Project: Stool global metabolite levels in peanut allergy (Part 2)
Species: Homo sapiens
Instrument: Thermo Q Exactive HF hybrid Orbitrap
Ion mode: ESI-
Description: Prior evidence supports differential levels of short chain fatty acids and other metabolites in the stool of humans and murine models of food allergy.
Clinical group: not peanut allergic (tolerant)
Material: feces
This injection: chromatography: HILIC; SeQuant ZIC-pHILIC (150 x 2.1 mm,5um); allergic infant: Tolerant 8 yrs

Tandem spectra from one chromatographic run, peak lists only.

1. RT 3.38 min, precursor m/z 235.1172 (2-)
                    mz Relative intensity [%]
---------------------------------------------
                79.956                      2
                95.951                      1
                96.959                     20
                98.955                      1
               235.118                    100
               329.144                      1
               373.275                      1

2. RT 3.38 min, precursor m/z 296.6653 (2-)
                    mz Relative intensity [%]
---------------------------------------------
               120.081                     28
               124.076                     76
               125.080                     21
               233.621                      9
               234.123                     29
               255.185                      9
               296.665                     41
               342.159                     68
               343.163                    100
               344.171                     16
               380.267                      9
               424.258                     14
               467.244                     18
               468.246                     62

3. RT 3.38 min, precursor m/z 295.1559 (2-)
                    mz Relative intensity [%]
---------------------------------------------
               120.081                     34
               122.060                      7
               123.068                     33
               124.076                    100
               232.614                     40
               241.135                      8
               245.166                     10
               253.172                     40
               255.151                     26
               257.166                     11
               287.141                     15
               289.157                      8
               291.172                     12
               295.156                    100

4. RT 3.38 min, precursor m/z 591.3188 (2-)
                    mz Relative intensity [%]
---------------------------------------------
               120.081                     25
               124.076                     16
               134.097                      6
               243.151                      9
               245.166                     17
               253.172                      6
               257.166                      8
               259.182                      9
               289.157                      9
               291.172                     26
               378.256                     17
               422.247                      6
               547.331                     10
               591.320                    100

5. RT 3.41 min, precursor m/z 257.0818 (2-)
                    mz Relative intensity [%]
---------------------------------------------
                80.026                      4
                91.018                      3
                93.033                      2
               108.021                      7
               109.028                      9
               109.039                      2
               135.008                      2
               136.015                      2
               147.045                      1
               151.039                      1
               185.166                      2
               239.072                      2
               242.108                      1
               257.083                    100

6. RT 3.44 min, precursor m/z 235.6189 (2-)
                    mz Relative intensity [%]
---------------------------------------------
                79.956                      2
                95.951                      1
                96.959                     19
                98.955                      1
               235.619                    100
               330.147                      1
               374.279                      1

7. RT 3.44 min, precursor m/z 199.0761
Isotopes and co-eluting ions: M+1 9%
                    mz Relative intensity [%]
---------------------------------------------
                72.044                      3
                93.034                     79
               199.076                    100

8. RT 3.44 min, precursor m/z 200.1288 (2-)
                    mz Relative intensity [%]
---------------------------------------------
                93.034                     27
                94.037                     23
               130.087                    100
               156.103                      3
               156.139                      7
               200.129                     73

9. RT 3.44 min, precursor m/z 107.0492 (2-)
                    mz Relative intensity [%]
---------------------------------------------
                95.049                      1
               107.049                    100
               123.044                      4

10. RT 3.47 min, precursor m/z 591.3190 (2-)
                    mz Relative intensity [%]
---------------------------------------------
               120.081                     25
               124.076                     17
               134.097                      5
               243.151                     10
               245.166                     16
               253.172                      6
               257.166                      8
               259.182                     10
               289.157                      8
               291.172                     28
               378.256                     20
               422.246                      7
               547.331                     10
               591.320                    100

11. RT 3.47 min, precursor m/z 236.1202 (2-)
                    mz Relative intensity [%]
---------------------------------------------
                79.956                      1
                81.952                      1
                96.959                      9
                98.955                      9
                98.963                      2
               236.118                    100
               331.143                      1
               373.275                      1

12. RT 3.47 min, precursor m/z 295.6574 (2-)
                    mz Relative intensity [%]
---------------------------------------------
               120.081                     32
               123.068                     25
               124.076                     88
               125.080                     15
               233.116                     32
               253.171                     16
               254.176                     17
               255.151                     14
               256.156                     12
               295.658                    100
               341.151                     32
               342.157                     83
               466.233                     16
               467.243                     24

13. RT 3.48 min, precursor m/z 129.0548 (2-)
                    mz Relative intensity [%]
---------------------------------------------
                71.187                      2
                77.461                      1
                80.911                      2
                84.784                      2
                84.822                      2
                86.369                      2
                88.803                      2
                93.053                      2
               101.059                      2
               107.928                      2
               108.627                      1
               121.792                      2
               129.055                    100
               133.579                      2

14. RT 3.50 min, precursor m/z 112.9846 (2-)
                    mz Relative intensity [%]
---------------------------------------------
                68.995                    100
               112.985                      6

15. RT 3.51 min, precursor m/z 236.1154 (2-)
                    mz Relative intensity [%]
---------------------------------------------
                79.956                      1
                81.952                      1
                96.959                      9
                97.958                      1
                98.955                     10
                98.963                      2
               236.118                    100
               331.143                      1
               373.276                      1

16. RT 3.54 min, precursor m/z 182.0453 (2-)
                    mz Relative intensity [%]
---------------------------------------------
                92.050                      4
               108.045                     37
               120.045                      3
               138.055                    100
               182.046                     64

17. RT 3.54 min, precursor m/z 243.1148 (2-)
                    mz Relative intensity [%]
---------------------------------------------
                79.956                      2
                96.959                     23
               130.087                      1
               225.113                      2
               243.115                    100
               345.138                      1
               389.271                      2

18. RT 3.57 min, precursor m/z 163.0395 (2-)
                    mz Relative intensity [%]
---------------------------------------------
                91.054                    100
               135.044                     13
               163.040                      9

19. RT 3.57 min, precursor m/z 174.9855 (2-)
                    mz Relative intensity [%]
---------------------------------------------
                68.995                     63
               112.985                    100

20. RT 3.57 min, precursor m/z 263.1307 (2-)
                    mz Relative intensity [%]
---------------------------------------------
                79.956                      1
                95.951                      2
                96.959                     10
               263.131                    100
               369.175                      3

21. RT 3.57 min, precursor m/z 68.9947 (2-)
                    mz Relative intensity [%]
---------------------------------------------
                68.995                    100

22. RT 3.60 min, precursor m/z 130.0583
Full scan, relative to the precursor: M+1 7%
                    mz Relative intensity [%]
---------------------------------------------
                58.939                     13
                92.920                     15
               107.889                     23
               130.056                    100

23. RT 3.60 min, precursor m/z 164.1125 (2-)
                    mz Relative intensity [%]
---------------------------------------------
                92.049                     11
                92.057                      7
               108.044                      6
               120.045                     27
               133.680                      2
               136.039                      3
               141.091                      6
               147.044                     11
               164.113                    100
               171.101                      3
               185.117                      6
               227.164                      3
               241.181                     14
               255.197                      2

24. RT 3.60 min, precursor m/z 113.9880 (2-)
                    mz Relative intensity [%]
---------------------------------------------
                68.995                    100
                69.998                     94
               113.988                     14

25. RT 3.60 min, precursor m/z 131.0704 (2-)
                    mz Relative intensity [%]
---------------------------------------------
                69.034                      7
                85.065                     90
               131.071                    100

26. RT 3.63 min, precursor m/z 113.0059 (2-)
                    mz Relative intensity [%]
---------------------------------------------
                68.995                    100

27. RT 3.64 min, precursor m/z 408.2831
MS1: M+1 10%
                    mz Relative intensity [%]
---------------------------------------------
                69.033                      1
               408.285                    100

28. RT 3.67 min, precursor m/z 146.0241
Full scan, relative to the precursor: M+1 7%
                    mz Relative intensity [%]
---------------------------------------------
               107.877                      1
               146.024                    100

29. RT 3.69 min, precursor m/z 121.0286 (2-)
                    mz Relative intensity [%]
---------------------------------------------
                91.018                      1
                92.026                      2
                93.034                      2
                95.013                      1
               108.021                      2
               121.029                    100

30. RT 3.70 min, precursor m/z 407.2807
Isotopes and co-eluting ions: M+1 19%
                    mz Relative intensity [%]
---------------------------------------------
                69.034                      1
               407.281                    100

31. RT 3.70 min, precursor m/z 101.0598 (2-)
                    mz Relative intensity [%]
---------------------------------------------
                56.995                     10
                60.992                      5
                64.416                      1
                71.704                      1
                77.942                      1
                78.076                      1
                78.178                      2
                85.337                      1
                85.357                      2
                85.454                      2
                89.445                      1
                93.789                      1
                98.301                      1
               101.060                    100

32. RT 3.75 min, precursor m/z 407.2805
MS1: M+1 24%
                    mz Relative intensity [%]
---------------------------------------------
                69.033                      1
               407.281                    100

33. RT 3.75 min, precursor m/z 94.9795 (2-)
                    mz Relative intensity [%]
---------------------------------------------
                76.969                    100
                94.980                     44

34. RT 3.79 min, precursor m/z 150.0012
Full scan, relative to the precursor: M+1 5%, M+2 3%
                    mz Relative intensity [%]
---------------------------------------------
               108.044                      1
               122.006                      1
               150.001                    100

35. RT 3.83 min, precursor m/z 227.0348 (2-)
                    mz Relative intensity [%]
---------------------------------------------
                59.013                      7
               114.055                      2
               154.042                      2
               155.050                      1
               171.045                      1
               182.037                      4
               183.139                      8
               198.032                      8
               199.040                      1
               209.118                      1
               210.032                      1
               227.035                    100

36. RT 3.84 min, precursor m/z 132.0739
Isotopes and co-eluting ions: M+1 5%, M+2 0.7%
                    mz Relative intensity [%]
---------------------------------------------
                85.065                     16
                86.068                     77
               132.074                    100

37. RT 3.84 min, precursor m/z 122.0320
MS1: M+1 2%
                    mz Relative intensity [%]
---------------------------------------------
                93.029                      2
                94.037                      2
               109.024                      3
               122.032                    100

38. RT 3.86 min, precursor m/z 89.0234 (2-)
                    mz Relative intensity [%]
---------------------------------------------
                64.418                      2
                71.013                      2
                77.534                      2
                77.567                      2
                81.021                      2
                89.023                    100
                96.231                      2
               102.649                      2
               107.887                      2

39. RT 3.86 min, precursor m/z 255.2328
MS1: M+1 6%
                    mz Relative intensity [%]
---------------------------------------------
               255.084                      1
               255.127                      2
               255.234                    100

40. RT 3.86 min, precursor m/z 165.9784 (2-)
                    mz Relative intensity [%]
---------------------------------------------
                57.975                     12
                72.992                      3
                73.995                      1
                79.956                      9
               102.034                      2
               120.053                      4
               134.006                     18
               148.048                     25
               165.979                    100

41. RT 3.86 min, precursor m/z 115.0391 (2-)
                    mz Relative intensity [%]
---------------------------------------------
                68.995                     17
                70.699                     17
                74.703                     16
                77.798                     17
                77.924                     24
                77.945                     19
                77.996                     18
                85.243                     16
                85.248                     21
                89.213                     17
                89.333                     17
               107.884                     21
               115.039                    100
               133.278                     19

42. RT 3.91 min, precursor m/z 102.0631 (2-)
                    mz Relative intensity [%]
---------------------------------------------
                58.942                      3
                71.794                      2
                74.827                      2
                77.729                      3
                78.017                      2
                78.064                      2
                78.086                      3
                78.116                      2
                78.189                      3
                81.570                      2
                85.439                      3
                86.375                      3
                96.239                      3
               102.063                    100

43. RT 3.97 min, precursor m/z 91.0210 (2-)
                    mz Relative intensity [%]
---------------------------------------------
                59.966                     13
                74.990                    100
                75.961                      5
                91.021                     17
                93.000                     71

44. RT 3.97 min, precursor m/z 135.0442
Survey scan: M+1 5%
                    mz Relative intensity [%]
---------------------------------------------
                58.942                     20
                70.940                     17
                91.054                     40
               107.049                     20
               107.886                     23
               118.871                     19
               131.162                     19
               135.044                    100

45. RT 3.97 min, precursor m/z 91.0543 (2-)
                    mz Relative intensity [%]
---------------------------------------------
                59.966                     13
                74.990                    100
                75.961                      5
                93.000                     70

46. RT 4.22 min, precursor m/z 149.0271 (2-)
                    mz Relative intensity [%]
---------------------------------------------
                77.441                      5
                77.446                      6
                77.516                      6
                77.598                      5
                80.968                      5
                80.989                      5
                84.685                      6
                84.713                      6
                86.365                      6
                96.228                      6
               101.023                     20
               102.526                      5
               133.929                      5
               149.027                    100

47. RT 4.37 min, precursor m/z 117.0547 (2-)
                    mz Relative intensity [%]
---------------------------------------------
                71.049                     77
               117.055                    100

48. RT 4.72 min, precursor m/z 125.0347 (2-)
                    mz Relative intensity [%]
---------------------------------------------
                77.351                      3
                77.393                      3
                77.472                      3
                80.829                      3
                80.849                      4
                84.542                      3
                84.581                      3
                84.608                      3
                93.008                      3
                97.304                      3
               107.746                      3
               107.880                      4
               121.783                      3
               125.035                    100

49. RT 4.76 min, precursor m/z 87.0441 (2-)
                    mz Relative intensity [%]
---------------------------------------------
                74.369                      2
                74.458                      2
                77.472                      2
                77.501                      2
                77.528                      2
                77.551                      2
                77.599                      3
                77.729                      2
                77.734                      2
                77.807                      2
                77.858                      2
                81.304                      2
                85.048                      2
                87.044                    100

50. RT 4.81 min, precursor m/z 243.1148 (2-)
                    mz Relative intensity [%]
---------------------------------------------
                79.956                      1
                96.959                     18
                98.024                      2
               225.125                      2
               243.115                    100
               345.140                      1
               389.271                      1
               427.216                      1

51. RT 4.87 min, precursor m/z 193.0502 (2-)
                    mz Relative intensity [%]
---------------------------------------------
                89.039                      8
               117.034                      9
               134.037                    100
               149.060                     11
               178.027                      7
               193.050                     33

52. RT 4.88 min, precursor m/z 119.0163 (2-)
                    mz Relative intensity [%]
---------------------------------------------
                64.417                     68
                70.699                     74
                71.740                     53
                74.880                     68
                77.954                     77
                78.116                     68
                78.182                     61
                78.187                     69
                78.213                     75
                81.683                     64
                85.428                     96
                93.743                     68
               107.885                    100
               133.409                     75

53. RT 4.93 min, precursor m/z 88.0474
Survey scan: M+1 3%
                    mz Relative intensity [%]
---------------------------------------------
                52.966                      1
                58.941                      2
                58.944                      1
                88.047                    100

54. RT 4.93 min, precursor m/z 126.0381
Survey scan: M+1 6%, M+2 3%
                    mz Relative intensity [%]
---------------------------------------------
                58.941                      3
                68.995                     21
               107.890                      4
               126.039                    100

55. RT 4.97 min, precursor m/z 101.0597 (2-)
                    mz Relative intensity [%]
---------------------------------------------
                56.995                      8
                60.992                      4
                64.421                      1
                71.667                      1
                74.745                      1
                74.782                      1
                74.791                      1
                77.948                      1
                77.974                      1
                77.989                      1
                81.578                      1
               101.060                    100
               107.890                      1
               114.458                      1

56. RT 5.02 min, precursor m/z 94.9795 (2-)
                    mz Relative intensity [%]
---------------------------------------------
                76.969                    100
                94.980                     43

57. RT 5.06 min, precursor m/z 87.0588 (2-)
                    mz Relative intensity [%]
---------------------------------------------
                87.044                    100

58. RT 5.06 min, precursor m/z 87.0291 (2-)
                    mz Relative intensity [%]
---------------------------------------------
                87.044                    100

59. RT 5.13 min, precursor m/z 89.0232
                    mz Relative intensity [%]
---------------------------------------------
                68.921                      2
                78.021                      2
                87.007                      2
                89.023                    100

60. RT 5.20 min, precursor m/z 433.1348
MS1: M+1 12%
                    mz Relative intensity [%]
---------------------------------------------
                59.013                     10
                71.013                     25
                73.028                      4
                85.029                      9
                99.007                      5
               101.023                     14
               113.024                     19
               125.023                      6
               143.034                      6
               161.045                      8
               183.066                      4
               331.105                      4
               343.104                      4
               433.136                    100

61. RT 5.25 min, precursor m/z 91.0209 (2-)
                    mz Relative intensity [%]
---------------------------------------------
                59.966                     12
                74.990                    100
                75.961                      4
                91.021                     17
                93.000                     66

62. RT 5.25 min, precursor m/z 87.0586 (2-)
                    mz Relative intensity [%]
---------------------------------------------
                87.044                    100

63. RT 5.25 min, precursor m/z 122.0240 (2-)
                    mz Relative intensity [%]
---------------------------------------------
                77.471                      4
                77.634                      5
                77.667                      4
                77.943                      4
                78.034                     13
                81.128                      4
                84.696                      7
                84.729                      5
                84.856                      5
                96.226                      5
                97.732                      4
               102.761                      4
               122.024                    100
               133.850                      5

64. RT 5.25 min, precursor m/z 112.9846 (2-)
                    mz Relative intensity [%]
---------------------------------------------
                68.995                    100
               112.984                      3

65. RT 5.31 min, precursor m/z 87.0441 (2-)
                    mz Relative intensity [%]
---------------------------------------------
                87.044                    100

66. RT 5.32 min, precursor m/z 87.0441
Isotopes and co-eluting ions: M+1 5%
                    mz Relative intensity [%]
---------------------------------------------
                75.011                      1
                75.071                      1
                77.947                      1
                87.044                    100

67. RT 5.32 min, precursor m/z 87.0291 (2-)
                    mz Relative intensity [%]
---------------------------------------------
                87.044                    100

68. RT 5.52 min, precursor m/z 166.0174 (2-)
                    mz Relative intensity [%]
---------------------------------------------
                79.956                     41
                80.964                      2
               120.053                      2
               122.069                      3
               166.018                    100

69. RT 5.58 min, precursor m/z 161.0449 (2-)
                    mz Relative intensity [%]
---------------------------------------------
                73.028                      5
                87.008                    100
                99.044                     12
               161.045                     15

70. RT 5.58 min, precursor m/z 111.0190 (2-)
                    mz Relative intensity [%]
---------------------------------------------
                58.939                      2
                70.700                      2
                71.519                      1
                74.549                      1
                77.871                      2
                77.876                      1
                77.898                      2
                81.396                      1
                85.131                      1
                85.139                      2
                96.233                      1
                98.039                      1
               111.019                    100
               121.792                      2

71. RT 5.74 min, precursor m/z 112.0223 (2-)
                    mz Relative intensity [%]
---------------------------------------------
                57.591                      1
                60.272                      1
                77.575                      1
                77.720                      2
                77.806                      1
                77.944                      2
                86.367                      2
               112.023                    100

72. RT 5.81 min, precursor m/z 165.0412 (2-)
                    mz Relative intensity [%]
---------------------------------------------
                59.013                      4
                65.998                      2
                80.964                      9
                93.034                      3
               108.019                     16
               119.049                      3
               121.028                      1
               121.065                      9
               122.035                      2
               126.030                      6
               149.009                      3
               150.018                      1
               165.041                    100

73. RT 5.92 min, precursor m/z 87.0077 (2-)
                    mz Relative intensity [%]
---------------------------------------------
                54.129                      7
                64.420                      8
                68.849                      7
                68.996                      7
                71.925                      8
                75.009                      8
                77.945                      8
                78.147                      7
                78.230                      8
                78.324                     10
                87.008                    100
                93.463                      6
                96.231                     11

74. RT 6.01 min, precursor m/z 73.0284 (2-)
                    mz Relative intensity [%]
---------------------------------------------
                73.028                    100

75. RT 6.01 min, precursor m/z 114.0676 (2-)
                    mz Relative intensity [%]
---------------------------------------------
                78.026                     36
                85.234                     31
                85.282                     30
                86.060                    100
                89.295                     30
                89.301                     32
                96.229                     38
               107.883                     36
               112.040                     35
               127.075                     84
               133.393                     35
               155.591                     42
               183.840                     30
               184.486                     30

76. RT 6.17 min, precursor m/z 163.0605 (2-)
                    mz Relative intensity [%]
---------------------------------------------
                71.013                     17
                73.028                     20
                87.008                      6
                89.023                     39
               117.055                      5
               119.049                      9
               145.050                      4
               163.061                    100

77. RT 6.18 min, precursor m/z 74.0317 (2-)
                    mz Relative intensity [%]
---------------------------------------------
                70.705                      1
                71.665                      1
                71.729                      1
                71.757                      1
                74.032                    100
                77.951                      1
                78.030                      1
                78.129                      1
                78.135                      1
                81.512                      1
                81.536                      1
                85.284                      1
                89.424                      1
                93.702                      1

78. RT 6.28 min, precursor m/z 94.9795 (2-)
                    mz Relative intensity [%]
---------------------------------------------
                76.969                    100
                94.980                     42

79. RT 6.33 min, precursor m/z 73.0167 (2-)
                    mz Relative intensity [%]
---------------------------------------------
                73.028                    100

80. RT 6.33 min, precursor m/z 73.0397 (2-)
                    mz Relative intensity [%]
---------------------------------------------
                73.028                    100

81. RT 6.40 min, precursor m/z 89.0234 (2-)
                    mz Relative intensity [%]
---------------------------------------------
                58.935                      2
                59.153                      1
                70.697                      2
                71.013                      2
                75.248                      2
                77.501                      2
                77.738                      1
                80.779                      1
                80.915                      2
                82.818                      2
                84.636                      2
                84.649                      2
                86.365                      2
                89.023                    100

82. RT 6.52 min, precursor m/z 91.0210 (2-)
                    mz Relative intensity [%]
---------------------------------------------
                59.966                     11
                74.990                    100
                75.961                      5
                91.021                     16
                93.000                     68

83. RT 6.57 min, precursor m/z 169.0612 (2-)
                    mz Relative intensity [%]
---------------------------------------------
                72.992                     14
                81.044                      3
                93.045                      3
               123.056                     44
               151.051                     54
               169.062                    100

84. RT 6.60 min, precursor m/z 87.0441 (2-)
                    mz Relative intensity [%]
---------------------------------------------
                56.134                      2
                58.936                      3
                71.474                      2
                71.539                      3
                77.873                      3
                77.878                      2
                77.940                      3
                77.945                      3
                77.969                      2
                81.577                      2
                87.044                    100
                89.298                      2
                93.490                      2
               102.972                      2

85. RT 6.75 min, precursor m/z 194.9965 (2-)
                    mz Relative intensity [%]
---------------------------------------------
                79.956                      3
                80.964                    100
               151.088                      4
               194.997                     99

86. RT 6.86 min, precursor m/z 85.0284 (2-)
                    mz Relative intensity [%]
---------------------------------------------
                55.018                    100
                57.033                     72
                66.660                      8
                77.141                      8
                77.167                     10
                77.303                      8
                77.329                      9
                77.401                      8
                80.743                      8
                80.773                     10
                80.778                      8
                85.028                     99
                96.235                      9
               101.971                      9

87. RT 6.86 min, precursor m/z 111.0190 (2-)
                    mz Relative intensity [%]
---------------------------------------------
                68.172                      3
                73.816                      3
                77.180                      3
                77.262                      3
                77.290                      3
                77.361                      3
                77.365                      2
                84.306                      3
                84.560                      3
                86.370                      3
                88.324                      2
                92.814                      2
                96.236                      3
               111.019                    100

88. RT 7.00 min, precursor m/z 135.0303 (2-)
                    mz Relative intensity [%]
---------------------------------------------
                65.013                      8
                66.009                      3
                92.024                     67
               133.015                      2
               135.030                    100

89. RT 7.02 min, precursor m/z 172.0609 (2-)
                    mz Relative intensity [%]
---------------------------------------------
                84.044                     33
                88.039                      3
               110.060                      4
               126.055                      7
               128.071                     21
               154.050                      1
               172.061                    100

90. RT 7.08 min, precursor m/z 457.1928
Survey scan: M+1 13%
                    mz Relative intensity [%]
---------------------------------------------
                55.018                      4
                59.013                      6
                71.013                     17
                73.028                     37
                83.013                     16
                97.028                     19
               101.023                     50
               113.023                      6
               115.039                      5
               143.034                      5
               159.066                     19
               161.045                    100
               337.150                      7
               457.188                      6

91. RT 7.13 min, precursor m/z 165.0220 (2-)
                    mz Relative intensity [%]
---------------------------------------------
                63.961                      8
                72.008                     17
                72.992                     37
                73.011                      5
                76.969                      7
                79.956                     10
                87.008                      8
                91.039                      6
               101.023                     65
               114.985                      6
               148.048                    100
               149.009                      5
               149.999                     36
               165.022                     87
